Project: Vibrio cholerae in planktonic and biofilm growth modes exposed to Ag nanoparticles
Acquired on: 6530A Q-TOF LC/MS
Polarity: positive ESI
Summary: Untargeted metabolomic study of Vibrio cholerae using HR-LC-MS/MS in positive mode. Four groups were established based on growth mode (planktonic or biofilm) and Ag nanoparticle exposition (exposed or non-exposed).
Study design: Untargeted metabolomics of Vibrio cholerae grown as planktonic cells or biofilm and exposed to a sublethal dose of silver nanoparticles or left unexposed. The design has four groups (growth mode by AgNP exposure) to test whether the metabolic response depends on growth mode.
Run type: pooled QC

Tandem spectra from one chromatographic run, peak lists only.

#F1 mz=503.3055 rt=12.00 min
87.0391 (5), 89.0612 (100), 133.0852 (13), 260.1512 (12)

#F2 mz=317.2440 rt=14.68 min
83.0903 (11), 86.0516 (6), 88.0738 (100), 129.0018 (27), 129.0428 (5), 256.1912 (7), 299.2277 (18), 317.2451 (8)

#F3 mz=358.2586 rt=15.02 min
55.0194 (24), 99.0437 (8), 101.0197 (32), 123.1193 (5), 184.1686 (6), 201.1030 (5), 218.1339 (30), 258.1684 (100), 260.8798 (4), 268.1535 (6), 325.0556 (8), 344.7926 (7), 358.2569 (32)

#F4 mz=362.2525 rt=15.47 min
76.0365 (70), 81.0718 (100), 95.0843 (52), 105.0711 (66), 116.0723 (51), 133.1002 (34), 149.1388 (19), 160.0645 (44), 223.1996 (44), 251.1948 (53)

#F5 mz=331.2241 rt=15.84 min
97.0641 (9), 106.0867 (9), 116.0717 (100), 135.1208 (25), 135.1522 (5), 152.1419 (7), 153.1259 (16), 180.1390 (43), 198.1536 (13), 243.1655 (23), 253.0787 (4), 313.2015 (5)

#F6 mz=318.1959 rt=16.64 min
70.0350 (4), 95.0882 (23), 97.0434 (4), 106.0865 (26), 107.0838 (6), 109.0939 (14), 116.0685 (100), 283.1935 (10), 315.9391 (6)

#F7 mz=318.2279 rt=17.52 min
81.0664 (11), 88.0748 (100), 123.1161 (10), 257.1739 (24)

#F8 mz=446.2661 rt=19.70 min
83.0528 (5), 106.0795 (11), 107.0902 (8), 125.0956 (21), 149.0572 (11), 166.1498 (11), 172.0923 (15), 215.1231 (77), 232.1076 (8), 240.1542 (20), 244.1452 (9), 258.1626 (100), 271.2047 (7), 428.3297 (12), 428.3873 (9)

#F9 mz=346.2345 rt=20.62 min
67.0524 (15), 70.0629 (8), 71.0486 (4), 81.0656 (8), 83.0440 (17), 93.9008 (4), 95.0823 (8), 106.0824 (43), 116.0684 (100), 133.1005 (21), 134.0847 (11), 149.1380 (12), 177.1391 (5), 193.1514 (19), 195.1715 (7), 210.1763 (15), 230.2165 (5), 257.1723 (61), 257.7700 (4), 328.2131 (15), 329.2467 (5)

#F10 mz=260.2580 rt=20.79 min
56.0529 (6), 69.0696 (27), 74.0573 (25), 81.0671 (14), 83.0883 (17), 91.0506 (9), 111.1197 (5), 113.0416 (17), 219.0441 (8), 242.2498 (100), 243.0829 (5), 260.2552 (56)

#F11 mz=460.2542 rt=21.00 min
95.0849 (7), 98.0565 (11), 135.0794 (3), 183.0986 (5), 197.1179 (15), 201.1098 (100), 215.1304 (49), 215.2606 (7), 371.2134 (6), 424.2430 (9)

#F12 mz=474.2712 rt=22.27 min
55.0560 (12), 83.0835 (13), 93.0746 (6), 97.0965 (11), 107.0803 (15), 116.0678 (12), 167.1155 (5), 171.0947 (4), 197.1186 (9), 215.1279 (100), 286.1674 (26)
